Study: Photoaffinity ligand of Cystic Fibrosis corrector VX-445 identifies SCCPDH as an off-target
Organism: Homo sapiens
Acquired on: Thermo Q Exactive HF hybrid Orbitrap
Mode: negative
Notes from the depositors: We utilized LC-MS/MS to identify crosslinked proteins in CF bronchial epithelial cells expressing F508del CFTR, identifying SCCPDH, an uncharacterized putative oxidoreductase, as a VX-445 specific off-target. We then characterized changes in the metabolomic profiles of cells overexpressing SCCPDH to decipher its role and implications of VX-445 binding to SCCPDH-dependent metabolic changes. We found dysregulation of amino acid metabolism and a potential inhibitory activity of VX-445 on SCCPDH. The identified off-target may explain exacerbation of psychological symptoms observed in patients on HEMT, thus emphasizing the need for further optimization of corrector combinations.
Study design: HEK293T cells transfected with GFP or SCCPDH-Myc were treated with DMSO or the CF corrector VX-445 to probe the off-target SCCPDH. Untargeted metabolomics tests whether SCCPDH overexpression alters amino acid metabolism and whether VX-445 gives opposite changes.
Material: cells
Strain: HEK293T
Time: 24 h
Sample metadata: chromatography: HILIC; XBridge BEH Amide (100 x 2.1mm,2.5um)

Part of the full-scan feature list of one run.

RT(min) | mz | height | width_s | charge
1.76 | 317.007 | 4.1e4 | 17 | -
1.76 | 308.116 | 3.9e4 | 5 | -
1.76 | 136.862 | 3.4e4 | 3 | -
1.77 | 129.055 | 1.9e5 | 4 | -
1.77 | 231.087 | 3.7e4 | 4 | -
1.77 | 494.194 | 3.1e4 | 3 | -
1.77 | 782.640 | 2.9e4 | 5 | 1
1.77 | 386.212 | 2.8e4 | 6 | -
1.77 | 203.092 | 2.3e4 | 5 | -
1.77 | 439.003 | 2.3e4 | 16 | -
1.77 | 430.996 | 2.2e4 | 15 | -
1.77 | 171.012 | 1.0e5 | 3 | -
1.77 | 281.070 | 9.1e4 | 6 | -
1.77 | 146.057 | 7.8e4 | 2 | -
1.77 | 497.024 | 3.0e4 | 18 | -
1.77 | 248.095 | 2.6e4 | 4 | -
1.77 | 744.557 | 2.3e4 | 7 | -
1.78 | 307.112 | 2.3e5 | 5 | -
1.78 | 747.568 | 5.3e4 | 6 | -
1.78 | 267.075 | 3.8e4 | 7 | -
1.78 | 99.045 | 2.8e4 | 5 | -
1.78 | 291.099 | 2.2e5 | 4 | 1
1.78 | 115.003 | 9.4e4 | 7 | -
1.78 | 553.214 | 5.1e4 | 3 | -
1.78 | 232.932 | 4.1e4 | 6 | -
1.78 | 299.016 | 3.7e4 | 8 | -
1.78 | 289.012 | 3.1e4 | 29 | -
1.78 | 84.951 | 2.9e4 | 6 | -
1.78 | 363.029 | 2.4e4 | 4 | -
1.79 | 490.188 | 1.8e5 | 3 | -
1.79 | 432.027 | 4.7e4 | 5 | 1
1.79 | 308.089 | 3.2e4 | 4 | -
1.79 | 463.023 | 3.1e4 | 10 | -
1.79 | 211.105 | 3.0e4 | 4 | -
1.79 | 252.994 | 3.0e4 | 8 | -
1.79 | 229.072 | 2.9e4 | 6 | -
1.79 | 391.024 | 2.6e4 | 7 | -
1.79 | 504.199 | 2.6e4 | 4 | -
1.79 | 759.279 | 2.3e4 | 3 | -
1.79 | 82.954 | 7.4e4 | 5 | -
1.79 | 345.018 | 7.0e4 | 6 | -
1.79 | 202.087 | 5.4e4 | 4 | -
1.79 | 283.067 | 3.2e4 | 5 | -
1.79 | 235.003 | 3.1e4 | 7 | -
1.79 | 380.999 | 2.3e4 | 13 | -
1.79 | 271.001 | 2.3e4 | 13 | -
1.79 | 302.991 | 2.2e4 | 10 | -
1.79 | 313.081 | 6.9e4 | 7 | -
1.79 | 513.019 | 3.0e4 | 9 | -
1.79 | 128.996 | 2.8e4 | 27 | -
1.79 | 117.928 | 2.5e4 | 9 | -
1.79 | 791.216 | 2.3e4 | 3 | -
1.79 | 212.997 | 2.3e4 | 2 | -
1.80 | 187.941 | 7.8e4 | 19 | -
1.80 | 513.176 | 7.3e4 | 5 | 1
1.80 | 506.289 | 5.2e4 | 3 | 1
1.80 | 267.010 | 4.6e4 | 6 | -
1.80 | 180.033 | 3.4e4 | 3 | -
1.80 | 319.002 | 4.1e4 | 28 | -
1.80 | 331.023 | 3.2e4 | 9 | -
1.80 | 145.051 | 3.0e4 | 1 | -
1.80 | 324.993 | 2.5e4 | 18 | -
1.80 | 153.981 | 2.3e4 | 6 | -
1.81 | 116.928 | 1.6e5 | 6 | -
1.81 | 132.867 | 1.5e5 | 2 | -
1.81 | 285.001 | 4.4e4 | 8 | -
1.81 | 583.040 | 2.3e4 | 19 | -
1.81 | 748.571 | 3.2e4 | 4 | -
1.82 | 515.015 | 3.1e4 | 21 | -
1.82 | 106.041 | 2.4e5 | 2 | -
1.82 | 438.168 | 4.7e4 | 3 | 1
1.82 | 375.157 | 2.3e4 | 6 | -
1.83 | 353.049 | 1.5e5 | 13 | 1
1.83 | 533.006 | 2.2e4 | 26 | -
1.84 | 94.995 | 4.6e4 | 8 | -
1.84 | 117.055 | 1.1e5 | 8 | -
1.85 | 106.040 | 8.8e4 | 1 | -
1.86 | 162.838 | 5.3e4 | 3 | -
1.86 | 160.841 | 4.4e4 | 4 | -
1.86 | 144.066 | 3.7e4 | 4 | -
1.86 | 342.088 | 3.4e4 | 6 | -
1.87 | 130.058 | 5.6e4 | 12 | -
1.88 | 143.864 | 3.2e4 | 2 | -
1.89 | 189.858 | 7.6e4 | 2 | -
1.89 | 187.860 | 1.2e5 | 2 | -
1.89 | 141.867 | 4.1e4 | 2 | -
1.89 | 199.805 | 3.3e4 | 2 | -
1.90 | 197.807 | 5.8e4 | 3 | -
1.90 | 195.810 | 5.5e4 | 2 | -
1.90 | 173.045 | 3.4e4 | 5 | -
1.91 | 201.997 | 7.5e4 | 6 | -
1.91 | 224.827 | 2.3e4 | 2 | -
1.91 | 132.867 | 1.6e5 | 19 | -
1.93 | 257.028 | 4.4e4 | 5 | -
1.93 | 136.862 | 5.1e4 | 16 | -
1.93 | 235.935 | 3.1e4 | 7 | -
1.93 | 110.975 | 1.3e5 | 11 | -
1.94 | 158.082 | 1.0e5 | 5 | -
1.94 | 243.892 | 3.8e4 | 4 | -
1.94 | 233.934 | 1.0e5 | 7 | -
